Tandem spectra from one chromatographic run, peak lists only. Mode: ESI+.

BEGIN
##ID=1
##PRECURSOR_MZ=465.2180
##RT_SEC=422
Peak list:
465.219 [100], 446.852 [14], 441.089 [12], 431.848 [15], 416.206 [12], 411.339 [11],
404.276 [9], 385.259 [15], 365.182 [12], 353.009 [11], 334.250 [11], 333.230 [16],
329.883 [11], 315.214 [20], 289.205 [27], 287.190 [18], 272.879 [15], 271.192 [11],
270.121 [9], 268.972 [10], 228.202 [12], 134.087 [12]
END

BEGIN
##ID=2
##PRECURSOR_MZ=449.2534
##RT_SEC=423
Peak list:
447.284 [11], 446.855 [23], 442.858 [28], 441.739 [15], 428.840 [8], 419.216 [26],
391.179 [14], 376.808 [17], 374.972 [14], 370.298 [38], 369.296 [100], 337.206 [17],
334.847 [21], 319.217 [21], 263.916 [21], 223.133 [15], 83.047 [30]
END

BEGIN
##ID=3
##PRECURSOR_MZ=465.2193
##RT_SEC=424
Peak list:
465.221 [100], 446.853 [27], 435.844 [19], 420.839 [15], 403.820 [19], 403.278 [20],
334.323 [17], 316.230 [17], 315.217 [23], 305.174 [12], 299.254 [13], 294.828 [15],
289.205 [23], 283.257 [13], 253.188 [14], 245.135 [19], 235.236 [17], 201.075 [14],
189.041 [12], 177.110 [20], 116.069 [13], 113.003 [17]
END

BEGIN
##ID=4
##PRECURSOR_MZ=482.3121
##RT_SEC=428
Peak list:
482.311 [100], 479.310 [21], 476.245 [9], 465.222 [7], 448.779 [8], 429.320 [9],
396.000 [8], 341.149 [10], 320.173 [8], 310.910 [11], 310.162 [10], 308.915 [8],
299.068 [9], 255.234 [29], 217.122 [12], 217.107 [11], 188.098 [8], 177.116 [9],
133.087 [8], 113.059 [9], 97.102 [9], 88.964 [8]
END

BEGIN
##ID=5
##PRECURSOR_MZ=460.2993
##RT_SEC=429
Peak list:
460.303 [100], 458.331 [12], 457.797 [16], 457.302 [17], 449.349 [10], 442.115 [11],
438.294 [11], 434.847 [8], 420.868 [13], 384.304 [11], 377.319 [11], 330.907 [11],
314.150 [12], 283.261 [38], 256.234 [9], 255.228 [9], 191.123 [9], 188.098 [11],
159.094 [11], 152.056 [14], 109.109 [9], 89.061 [10]
END

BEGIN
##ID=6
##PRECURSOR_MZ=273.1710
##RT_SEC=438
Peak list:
273.171 [100], 270.919 [10], 263.084 [32], 262.918 [20], 260.136 [18], 251.158 [12],
237.062 [15], 195.905 [9], 181.042 [15], 175.019 [12], 161.066 [23], 125.062 [20]
END

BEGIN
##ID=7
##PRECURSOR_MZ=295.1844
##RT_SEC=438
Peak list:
295.183 [100], 288.902 [8], 283.205 [15], 278.891 [7], 276.945 [12], 276.075 [4],
241.144 [3], 237.074 [9], 201.037 [9], 193.036 [7], 176.062 [3], 175.028 [21],
167.064 [12], 137.134 [16]
END

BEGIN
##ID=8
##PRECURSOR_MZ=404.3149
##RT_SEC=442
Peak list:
404.312 [100], 402.215 [13], 387.837 [6], 386.304 [7], 370.254 [7], 368.877 [7],
360.874 [7], 350.885 [6], 349.857 [4], 338.846 [9], 332.209 [10], 308.234 [7],
300.891 [7], 285.010 [7], 280.187 [7], 261.090 [5], 245.066 [8], 243.222 [5],
196.133 [26], 170.120 [8], 162.135 [11], 161.132 [7]
END

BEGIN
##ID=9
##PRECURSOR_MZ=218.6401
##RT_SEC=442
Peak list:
217.104 [100], 207.127 [23], 199.063 [13], 198.120 [9], 182.897 [6], 167.022 [23],
156.982 [4], 156.920 [3], 112.993 [18], 107.093 [20], 100.992 [10]
END

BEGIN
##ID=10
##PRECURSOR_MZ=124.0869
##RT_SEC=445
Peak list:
124.085 [100], 124.039 [12], 123.081 [8], 123.018 [12]
END

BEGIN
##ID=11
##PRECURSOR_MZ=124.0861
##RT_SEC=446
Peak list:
124.110 [11], 124.086 [100]
END

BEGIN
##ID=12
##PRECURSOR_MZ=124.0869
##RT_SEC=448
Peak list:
124.088 [100], 91.526 [12]
END

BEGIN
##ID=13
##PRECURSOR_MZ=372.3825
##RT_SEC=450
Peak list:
372.382 [100], 370.700 [2], 325.198 [4], 293.218 [2], 244.056 [4], 243.091 [3],
102.092 [5]
END

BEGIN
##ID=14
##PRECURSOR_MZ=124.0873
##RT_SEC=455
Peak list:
124.087 [100], 115.393 [7]
END

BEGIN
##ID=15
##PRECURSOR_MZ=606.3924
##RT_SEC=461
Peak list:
604.414 [55], 603.411 [39], 591.454 [89], 589.093 [40], 583.338 [46], 561.169 [36],
560.825 [33], 457.310 [53], 445.353 [40], 435.081 [45], 405.217 [64], 399.245 [50],
395.868 [37], 395.703 [43], 361.875 [45], 355.348 [34], 319.125 [37], 311.288 [38],
309.282 [100], 247.239 [47], 157.137 [54], 133.082 [67]
END

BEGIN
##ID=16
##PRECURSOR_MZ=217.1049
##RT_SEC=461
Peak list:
217.103 [100], 200.927 [5], 162.910 [7], 148.085 [6], 133.929 [4]
END

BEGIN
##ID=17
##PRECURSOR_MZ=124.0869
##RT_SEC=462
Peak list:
124.110 [10], 124.086 [100], 124.036 [19], 123.092 [26]
END

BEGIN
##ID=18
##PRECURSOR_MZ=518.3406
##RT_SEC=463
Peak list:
518.340 [100], 516.840 [2], 516.358 [3], 516.323 [3], 515.853 [4], 515.330 [6],
507.843 [3], 507.497 [3], 507.343 [2], 421.227 [2], 395.487 [2], 390.100 [2],
366.764 [2], 344.250 [4], 317.206 [2], 313.271 [2], 305.160 [2], 255.147 [3],
188.108 [2], 171.065 [3], 169.202 [2], 99.116 [3]
END

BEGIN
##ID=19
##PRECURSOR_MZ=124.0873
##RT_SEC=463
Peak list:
124.087 [100], 105.936 [7]
END

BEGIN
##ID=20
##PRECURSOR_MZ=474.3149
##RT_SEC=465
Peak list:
474.316 [100], 472.328 [3], 471.811 [12], 471.312 [14], 463.325 [6], 459.362 [5],
455.718 [3], 441.362 [3], 438.831 [4], 437.237 [2], 427.326 [5], 377.202 [3],
364.191 [5], 339.051 [5], 317.712 [5], 307.104 [5], 290.160 [4], 252.976 [5],
251.170 [4], 236.959 [2], 209.166 [2], 125.133 [6]
END

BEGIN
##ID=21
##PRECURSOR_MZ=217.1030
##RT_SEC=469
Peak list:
200.930 [100]
END

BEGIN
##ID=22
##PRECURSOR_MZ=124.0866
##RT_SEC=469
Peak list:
124.332 [2], 124.087 [100], 123.092 [20]
END

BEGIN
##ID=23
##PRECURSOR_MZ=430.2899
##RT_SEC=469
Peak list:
430.291 [100], 428.447 [17], 428.323 [16], 427.779 [9], 414.847 [10], 413.316 [6],
410.859 [6], 378.203 [17], 367.778 [17], 325.332 [14], 307.174 [20], 300.881 [8],
173.000 [28]
END

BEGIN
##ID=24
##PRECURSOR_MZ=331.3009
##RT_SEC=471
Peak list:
331.303 [100], 329.238 [23], 327.878 [16], 314.288 [12], 313.292 [29], 307.092 [14],
306.898 [14], 274.192 [20], 272.858 [12], 263.071 [13], 253.217 [10], 247.200 [26],
193.033 [8], 171.036 [23], 145.993 [10], 131.096 [30]
END

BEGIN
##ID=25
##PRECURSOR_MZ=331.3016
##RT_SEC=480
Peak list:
331.305 [100], 329.234 [57], 329.186 [59], 313.307 [42], 303.280 [57], 300.855 [45],
294.907 [72], 233.056 [51], 221.190 [57], 131.088 [53], 125.094 [54], 113.024 [60],
99.061 [61], 95.020 [84], 85.046 [66]
END

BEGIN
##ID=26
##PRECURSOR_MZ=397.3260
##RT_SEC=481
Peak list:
395.302 [100], 395.153 [35], 394.890 [67], 380.820 [61], 373.808 [63], 351.326 [57],
319.016 [28], 296.220 [78], 149.021 [65]
END

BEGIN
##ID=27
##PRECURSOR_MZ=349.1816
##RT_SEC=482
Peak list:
349.185 [100], 347.294 [4], 347.207 [3], 347.171 [18], 342.316 [3], 341.757 [7],
332.310 [1], 331.298 [5], 313.284 [5], 285.345 [2], 256.881 [6], 211.068 [9],
167.041 [6], 157.083 [6], 156.140 [6]
END

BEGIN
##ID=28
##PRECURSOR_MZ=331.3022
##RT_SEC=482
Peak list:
331.302 [100], 315.018 [15], 314.822 [10], 314.293 [18], 313.284 [6], 271.139 [20],
211.091 [8], 201.169 [23], 149.097 [17], 147.083 [4], 139.035 [14], 77.003 [12]
END

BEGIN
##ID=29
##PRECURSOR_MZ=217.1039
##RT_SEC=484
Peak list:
217.105 [100], 200.926 [6], 173.081 [13], 153.120 [1], 142.990 [2]
END

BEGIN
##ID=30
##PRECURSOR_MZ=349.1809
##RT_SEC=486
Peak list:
349.181 [100], 347.677 [3], 347.165 [13], 337.216 [15], 332.308 [25], 331.298 [15],
330.851 [6], 306.075 [13], 303.100 [12], 294.833 [9], 291.141 [22], 251.154 [9],
217.029 [7], 211.184 [16], 160.911 [5], 113.077 [15]
END

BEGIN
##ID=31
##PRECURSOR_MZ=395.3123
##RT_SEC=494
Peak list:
395.308 [100], 393.298 [10], 393.243 [15], 393.207 [57], 378.230 [17], 369.202 [5],
353.282 [26], 352.252 [17], 348.964 [15], 337.222 [20], 302.325 [5], 158.963 [27]
END

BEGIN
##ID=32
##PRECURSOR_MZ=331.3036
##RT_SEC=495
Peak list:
331.302 [100], 313.199 [10], 272.102 [13], 158.109 [13], 132.090 [11], 117.072 [15]
END

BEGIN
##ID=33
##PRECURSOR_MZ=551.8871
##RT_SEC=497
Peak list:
544.389 [28], 543.888 [31], 543.380 [64], 538.005 [38], 537.002 [40], 516.752 [39],
513.351 [26], 509.982 [49], 507.376 [20], 417.248 [35], 386.388 [44], 385.387 [31],
377.213 [25], 332.935 [25], 299.342 [41], 298.354 [24], 278.903 [30], 241.155 [28],
177.118 [100], 166.085 [49], 133.086 [37], 91.078 [32]
END

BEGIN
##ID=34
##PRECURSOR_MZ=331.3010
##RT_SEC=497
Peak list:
331.301 [100], 329.184 [17], 315.284 [11], 313.846 [6], 313.297 [27], 305.009 [6],
284.807 [3], 252.838 [17], 245.227 [13], 202.895 [9], 162.906 [11], 113.080 [17],
95.015 [14]
END

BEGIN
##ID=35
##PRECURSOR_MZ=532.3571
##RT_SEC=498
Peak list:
532.360 [100], 530.382 [2], 529.895 [2], 529.443 [2], 529.368 [3], 521.370 [4],
483.365 [3], 455.758 [3], 448.399 [2], 421.241 [2], 396.226 [3], 395.226 [3],
373.713 [2], 373.212 [3], 345.177 [2], 343.360 [2], 283.174 [2], 253.123 [4],
192.144 [2], 177.106 [2], 143.103 [2], 133.085 [4]
END

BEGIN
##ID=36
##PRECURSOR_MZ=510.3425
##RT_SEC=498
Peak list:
510.346 [100], 508.582 [4], 507.503 [3], 507.320 [6], 501.692 [2], 500.350 [4],
499.214 [5], 498.808 [3], 492.708 [5], 481.261 [9], 469.381 [3], 463.775 [7],
426.361 [5], 310.849 [6], 281.183 [4], 254.878 [5], 248.121 [5], 183.096 [4],
175.983 [5], 117.089 [6], 109.102 [8]
END

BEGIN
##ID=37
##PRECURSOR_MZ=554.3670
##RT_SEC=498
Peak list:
554.372 [100], 552.676 [16], 552.368 [15], 544.387 [12], 543.394 [14], 538.006 [17],
527.967 [14], 498.861 [14], 488.326 [19], 479.799 [16], 469.383 [13], 436.209 [20],
418.992 [12], 412.163 [12], 407.116 [11], 398.843 [12], 309.281 [12], 279.887 [17],
259.109 [18], 231.128 [12], 196.088 [15], 151.982 [11]
END

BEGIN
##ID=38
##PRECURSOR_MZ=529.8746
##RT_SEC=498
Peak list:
528.286 [57], 527.963 [58], 527.426 [74], 527.381 [59], 521.852 [69], 521.368 [95],
500.003 [100], 482.770 [48], 468.812 [62], 465.275 [46], 441.495 [63], 435.218 [44],
427.308 [38], 391.184 [50], 386.711 [72], 362.753 [63], 341.001 [71], 337.936 [34],
318.868 [75], 309.185 [48], 278.900 [76]
END

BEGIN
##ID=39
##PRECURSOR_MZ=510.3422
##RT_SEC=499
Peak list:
510.344 [100], 508.583 [4], 508.323 [2], 499.351 [2], 494.530 [2], 456.796 [2],
445.780 [2], 437.316 [2], 419.266 [3], 402.316 [3], 393.210 [3], 361.861 [3],
350.189 [2], 339.371 [3], 309.383 [3], 226.957 [2], 215.060 [2], 211.253 [3],
183.186 [2], 133.087 [6], 108.090 [2], 99.116 [3]
END

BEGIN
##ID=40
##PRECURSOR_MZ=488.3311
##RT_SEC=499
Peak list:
488.332 [100], 486.356 [8], 467.364 [13], 429.280 [5], 418.785 [7], 416.877 [16],
414.741 [3], 393.212 [10], 379.380 [4], 344.808 [8], 330.893 [11], 326.857 [7],
301.815 [9], 244.895 [7], 133.088 [10], 89.061 [15]
END

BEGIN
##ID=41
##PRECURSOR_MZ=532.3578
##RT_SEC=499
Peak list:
532.362 [100], 515.413 [14], 471.966 [18], 463.260 [7], 440.103 [16], 395.719 [15],
297.091 [6], 276.892 [6], 252.109 [3], 177.115 [8], 149.020 [17]
END

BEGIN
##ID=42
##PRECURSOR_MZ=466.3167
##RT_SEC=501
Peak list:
466.319 [100], 464.333 [12], 463.307 [14], 437.255 [19], 422.790 [10], 419.210 [9],
375.813 [11], 367.144 [10], 359.950 [19], 338.868 [10], 245.247 [13], 197.210 [13],
117.095 [16], 111.115 [17]
END

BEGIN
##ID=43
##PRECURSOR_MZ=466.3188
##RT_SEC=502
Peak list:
466.319 [100], 437.252 [25], 435.216 [19], 429.841 [17], 406.318 [24], 374.809 [17],
350.877 [17], 311.169 [31], 300.828 [32], 243.104 [21], 217.120 [36], 149.095 [36],
111.119 [27], 89.060 [27]
END

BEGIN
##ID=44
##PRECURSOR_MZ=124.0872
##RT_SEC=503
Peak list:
124.087 [100], 124.036 [4], 123.092 [19]
END

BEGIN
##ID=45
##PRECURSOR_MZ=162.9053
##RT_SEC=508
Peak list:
163.090 [100]
END

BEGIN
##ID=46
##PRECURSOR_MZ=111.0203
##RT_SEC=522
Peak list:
109.018 [94], 88.008 [100]
END

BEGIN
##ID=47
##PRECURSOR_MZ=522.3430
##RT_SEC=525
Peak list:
522.345 [100], 520.572 [19], 506.432 [15], 464.220 [22], 460.864 [19], 460.820 [31],
303.058 [12], 228.207 [26], 227.200 [39], 206.917 [23], 183.172 [17]
END

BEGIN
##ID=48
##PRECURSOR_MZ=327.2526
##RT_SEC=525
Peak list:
327.253 [100], 231.143 [26], 158.964 [69], 127.112 [22], 100.119 [24]
END

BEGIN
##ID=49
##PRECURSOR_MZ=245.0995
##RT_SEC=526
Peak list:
245.097 [100], 200.860 [13], 165.112 [15], 124.090 [31]
END

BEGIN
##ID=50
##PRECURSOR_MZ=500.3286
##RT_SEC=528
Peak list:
498.333 [46], 497.350 [28], 485.465 [22], 472.539 [9], 453.913 [41], 438.897 [33],
438.823 [75], 390.860 [22], 373.084 [36], 367.035 [22], 332.843 [28], 284.814 [100],
283.267 [39], 275.867 [66], 227.191 [54], 162.907 [49], 162.015 [46], 80.946 [40]
END

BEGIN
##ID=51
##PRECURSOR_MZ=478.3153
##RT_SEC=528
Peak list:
478.312 [100], 475.400 [33], 450.798 [28], 438.809 [20], 421.244 [32], 388.849 [25],
384.178 [20], 365.180 [42], 341.202 [18], 340.850 [32], 309.202 [20], 309.100 [52],
309.072 [32], 287.200 [28], 279.909 [36], 262.863 [26], 253.037 [26], 245.146 [34],
244.836 [39], 227.198 [25], 191.003 [41], 190.897 [43]
END

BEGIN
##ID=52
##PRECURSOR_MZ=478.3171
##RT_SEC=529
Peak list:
476.401 [28], 475.796 [45], 462.785 [35], 460.772 [31], 422.245 [27], 416.264 [40],
392.977 [55], 366.790 [34], 365.169 [87], 353.190 [30], 353.128 [50], 344.866 [30],
344.806 [31], 310.114 [33], 309.108 [39], 288.271 [40], 253.038 [100], 222.911 [43],
194.122 [31], 162.905 [46], 152.066 [42], 142.935 [28]
END

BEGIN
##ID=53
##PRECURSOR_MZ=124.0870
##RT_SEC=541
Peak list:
124.086 [100], 107.057 [2]
END

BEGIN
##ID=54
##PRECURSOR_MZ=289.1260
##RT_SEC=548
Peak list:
289.125 [100], 287.113 [12], 269.736 [10], 247.883 [16], 243.117 [9], 241.195 [7],
170.967 [14]
END

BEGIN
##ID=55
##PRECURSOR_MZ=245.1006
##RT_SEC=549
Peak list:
245.100 [100], 200.107 [13], 161.984 [16], 120.071 [18]
END

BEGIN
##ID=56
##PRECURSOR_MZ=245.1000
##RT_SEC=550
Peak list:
245.102 [100], 243.287 [11], 221.024 [10], 181.996 [2], 124.089 [34]
END

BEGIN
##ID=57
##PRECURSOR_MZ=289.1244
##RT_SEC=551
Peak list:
289.122 [100], 287.231 [12], 287.152 [31], 287.110 [27], 224.899 [5], 222.976 [10],
106.086 [17]
END

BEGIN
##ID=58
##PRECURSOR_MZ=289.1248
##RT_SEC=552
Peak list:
289.127 [100], 287.154 [15], 273.131 [13], 261.222 [16], 245.021 [17], 241.915 [21]
END

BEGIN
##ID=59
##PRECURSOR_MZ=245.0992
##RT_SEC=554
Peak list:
245.095 [100], 243.119 [28], 212.824 [5], 198.976 [26], 176.064 [18], 124.084 [33],
107.979 [42]
END

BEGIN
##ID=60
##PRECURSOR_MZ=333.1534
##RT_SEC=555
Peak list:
333.152 [100], 331.198 [30], 310.959 [10], 303.821 [32], 199.171 [33], 184.888 [21],
113.051 [40]
END

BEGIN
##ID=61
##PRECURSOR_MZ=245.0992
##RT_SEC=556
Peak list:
245.100 [100], 198.967 [7], 186.970 [8], 185.135 [4], 185.104 [12], 124.093 [5]
END

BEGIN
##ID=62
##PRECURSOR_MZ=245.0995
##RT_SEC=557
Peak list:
245.098 [100], 226.192 [11], 175.955 [12], 165.174 [6], 164.968 [3], 124.090 [12]
END

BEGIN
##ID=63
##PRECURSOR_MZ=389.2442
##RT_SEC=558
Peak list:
387.236 [100], 348.982 [11], 340.854 [24], 321.083 [26], 172.998 [35]
END

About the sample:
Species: Homo sapiens
Acquired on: maXis
Extract: ethanol-water 1:1
Material: facial skin swab
Clinical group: healthy
Method: C18 reverse phase, ESI positive, maXis
Title: Shiseido skin samples
